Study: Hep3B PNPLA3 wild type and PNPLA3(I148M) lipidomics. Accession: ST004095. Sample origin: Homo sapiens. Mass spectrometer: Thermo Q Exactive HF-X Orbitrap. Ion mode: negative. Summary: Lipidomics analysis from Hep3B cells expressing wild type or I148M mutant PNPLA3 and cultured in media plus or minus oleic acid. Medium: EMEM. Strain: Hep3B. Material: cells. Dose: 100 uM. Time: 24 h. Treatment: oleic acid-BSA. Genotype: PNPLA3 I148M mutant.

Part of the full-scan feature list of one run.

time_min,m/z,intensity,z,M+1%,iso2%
0.83,205.839,3.5e6,-,-,-
0.83,207.836,3.3e6,-,-,-
0.83,209.833,1.2e6,-,-,-
0.83,215.868,5.2e5,-,-,-
0.87,248.960,1.1e6,1,4,-
0.87,316.948,6.3e5,1,5,-
0.87,328.979,5.4e5,1,14,8
1.14,309.153,4.3e5,1,17,-
1.15,265.148,1.6e6,1,11,5
1.17,297.153,2.2e7,1,17,4
1.17,293.176,4.9e5,1,20,-
1.17,239.129,4.7e5,1,15,-
1.28,309.174,5.8e5,-,-,-
1.32,265.148,1.8e6,1,14,-
1.51,309.174,6.6e5,1,13,-
1.56,379.156,5.4e5,1,24,-
1.57,311.168,4.0e7,1,18,4
1.57,226.978,7.3e5,-,-,-
1.61,555.272,4.5e5,1,33,-
1.62,353.200,4.0e5,1,17,-
1.80,293.179,4.3e5,-,-,-
1.84,325.184,1.3e7,1,20,4
1.87,538.315,4.5e5,1,27,5
1.92,500.278,5.1e5,1,30,-
2.16,340.203,5.7e5,-,-,-
2.22,509.288,1.9e6,1,27,5
2.24,339.200,2.8e6,-,-,-
2.57,540.331,8.7e6,1,29,6
2.57,480.309,9.7e5,1,24,4
2.62,452.278,2.8e6,1,23,5
2.71,573.390,1.1e7,1,31,7
2.71,513.369,1.1e6,1,29,7
2.71,226.978,4.5e5,-,-,-
2.73,572.384,7.5e5,-,-,-
2.74,566.346,3.4e6,1,32,7
2.74,506.325,3.7e5,1,31,-
2.77,485.338,5.8e6,1,26,4
2.77,248.960,2.4e6,1,6,-
2.80,478.294,4.2e6,1,25,4
3.79,226.978,4.6e5,1,6,-
3.99,508.341,7.8e5,1,32,7
3.99,212.979,3.7e5,-,-,-
4.00,568.362,8.5e6,1,30,6
4.05,248.960,4.3e6,1,5,1
4.05,401.291,9.5e5,1,25,5
4.05,469.278,4.5e5,1,28,5
4.06,480.309,5.9e6,1,26,5
4.08,594.378,4.3e5,1,34,8
4.17,506.325,4.1e5,1,25,-
5.34,384.935,5.8e5,1,10,-
5.39,859.587,1.3e6,-,-,-
5.39,794.632,4.8e5,-,-,-
5.43,813.598,3.9e6,1,52,15
5.47,248.960,7.0e6,1,5,1
5.47,725.642,1.3e6,1,51,16
5.48,281.248,5.0e6,1,20,2
5.48,745.610,4.3e6,1,49,14
5.48,762.600,1.7e6,1,53,13
5.48,381.174,1.3e6,1,26,-
5.48,397.169,9.7e5,1,25,-
5.48,226.978,6.6e5,-,-,-
5.48,327.254,5.7e5,1,21,-
5.48,735.582,5.0e5,1,56,41
5.48,742.632,4.4e5,1,48,-
5.48,232.986,4.3e5,-,-,-
5.51,793.629,9.0e5,-,-,-
5.51,860.590,7.8e5,1,38,-
5.94,465.304,1.9e6,1,29,4
6.19,813.598,1.0e6,1,50,-
6.75,492.346,4.3e5,1,31,-
7.13,813.598,3.2e6,1,54,14
7.13,745.610,1.7e6,1,56,14
7.13,859.588,1.2e6,1,67,22
7.13,793.629,8.8e5,1,51,15
7.13,762.601,7.0e5,1,56,15
7.13,384.935,5.3e5,1,8,-
7.15,725.642,5.7e5,1,58,13
7.30,235.926,1.3e6,-,-,-
7.30,231.931,7.9e5,-,-,-
7.30,249.978,4.1e5,-,-,-
7.50,865.503,4.1e6,1,55,16
7.71,791.487,9.5e5,1,59,20
7.76,841.503,4.9e5,1,51,-
7.86,867.518,4.0e5,1,55,16
7.91,817.503,1.0e6,1,53,15
8.08,776.499,1.2e6,1,48,17
8.29,228.905,4.5e5,-,-,-
8.31,867.518,4.4e5,1,62,20
8.38,793.503,1.1e6,1,51,16
8.41,381.337,4.7e5,1,25,-
8.52,769.503,6.8e5,1,47,14
8.62,446.376,3.9e5,1,31,7
8.76,793.503,1.7e6,1,47,-
8.79,1066.653,4.1e5,1,71,21
8.80,734.476,7.0e5,1,39,12
8.82,855.503,4.1e5,1,45,15
8.83,823.532,6.0e5,-,-,-
8.85,226.978,7.7e5,-,-,-
8.89,769.571,1.3e6,1,53,14
8.89,231.931,1.1e6,-,-,-
8.89,719.488,9.4e5,1,39,13
8.89,235.926,8.4e5,-,-,-
8.92,701.584,5.0e5,1,48,-
8.92,904.600,3.7e5,1,52,-
8.94,819.518,4.4e7,1,50,15
8.94,813.598,5.8e6,1,53,14
8.94,745.610,2.6e6,1,52,13
8.94,793.629,1.6e6,1,53,13
8.94,887.506,1.1e6,1,56,13
8.94,725.641,1.0e6,1,42,16
8.94,859.588,8.1e5,1,62,28
8.94,955.493,4.7e5,1,54,23
8.95,248.960,4.7e6,-,-,-
8.95,881.519,2.4e6,1,54,18
8.95,659.512,4.5e5,1,50,-
8.97,719.535,6.6e6,1,44,10
8.97,620.451,4.3e5,1,39,-
9.17,770.575,4.8e5,-,-,-
9.18,722.498,3.0e6,1,40,11
9.18,1151.705,4.9e5,1,61,28
9.23,745.550,1.3e7,1,45,12
9.23,745.504,6.3e6,1,45,13
9.23,769.571,8.8e5,-,-,-
9.23,685.528,7.5e5,1,42,15
9.23,813.538,5.3e5,1,41,-
9.24,795.519,2.8e6,1,52,-
9.26,734.477,1.4e6,1,44,11
9.30,778.515,3.3e6,1,44,14
9.35,821.534,2.2e6,-,-,-
9.41,940.567,5.9e5,1,50,20
9.42,771.518,7.2e6,1,46,13
9.42,881.518,1.4e6,1,48,17
9.44,760.492,2.9e6,1,48,14
9.44,848.545,2.3e6,1,50,15
9.45,797.534,5.5e5,-,-,-
9.47,742.548,4.1e5,1,46,14
9.48,748.514,9.3e6,1,44,12
9.48,798.530,1.2e6,1,52,-
9.48,816.501,3.9e5,1,41,-
9.51,231.931,2.1e6,-,-,-
9.51,235.926,1.6e6,-,-,-
9.51,249.978,5.6e5,-,-,-
9.51,299.919,4.7e5,1,11,-
9.55,907.534,1.9e6,1,51,19
9.60,806.498,1.3e6,1,58,-
9.60,804.531,5.7e5,1,48,16
9.62,710.477,8.2e5,1,43,13
9.71,832.514,1.9e6,-,-,-
9.74,842.517,4.5e5,1,49,-
9.75,857.519,1.0e7,1,50,16
9.75,1084.664,4.5e5,1,52,17
9.77,1271.747,1.2e6,1,69,37
9.77,786.507,6.2e5,1,58,16
9.80,736.492,3.5e6,1,46,13
9.80,673.527,5.0e5,1,50,10
9.82,774.529,1.4e7,1,44,12
9.82,733.550,7.7e6,1,45,13
9.82,759.519,1.4e6,1,46,20
9.83,821.534,2.1e6,1,53,17
9.83,797.534,1.6e6,-,-,-
9.83,686.477,6.3e5,1,45,-
9.88,833.519,4.1e6,1,49,14
9.88,725.642,9.2e5,1,47,-
9.88,762.600,5.0e5,-,-,-
9.88,859.587,3.7e5,1,53,21
9.89,883.534,4.7e7,1,53,16
9.89,719.487,2.3e6,1,41,-
9.89,951.522,1.5e6,1,59,18
9.89,1019.509,4.4e5,1,42,19
9.95,732.483,1.8e6,1,43,11
9.96,782.498,2.0e6,1,46,14
9.98,909.550,1.2e6,1,54,18
10.02,712.493,7.6e5,1,44,-
10.04,800.545,3.5e6,1,50,16
10.04,736.518,8.7e5,1,42,12
10.06,859.535,1.8e6,1,51,17
10.07,808.514,4.9e6,1,51,14
10.10,758.498,1.5e6,1,45,13
10.10,746.506,1.4e6,-,-,-
10.15,824.545,1.4e7,1,50,15
10.16,1068.669,7.0e6,1,58,21
10.16,892.533,5.0e5,1,52,-
10.16,1022.662,4.8e5,1,63,20
10.16,834.529,4.4e5,1,53,-
10.16,1136.655,4.3e5,1,60,20
10.21,762.531,1.1e6,1,42,-
10.22,795.519,1.0e6,1,54,-
10.23,745.503,3.0e6,-,-,-
10.25,850.561,9.1e6,1,53,17
10.26,804.480,5.2e5,1,54,23
10.28,736.493,1.8e7,1,46,12
10.28,828.563,1.6e6,1,41,12
10.28,823.550,1.0e6,-,-,-
10.28,784.514,7.1e5,1,46,-
10.29,821.534,5.5e5,1,64,-
10.31,847.549,6.1e5,1,61,-
10.31,812.546,4.3e5,1,60,-
10.35,859.535,1.2e6,1,46,17
10.37,747.518,9.1e6,1,44,11
10.38,762.507,3.8e7,1,46,13
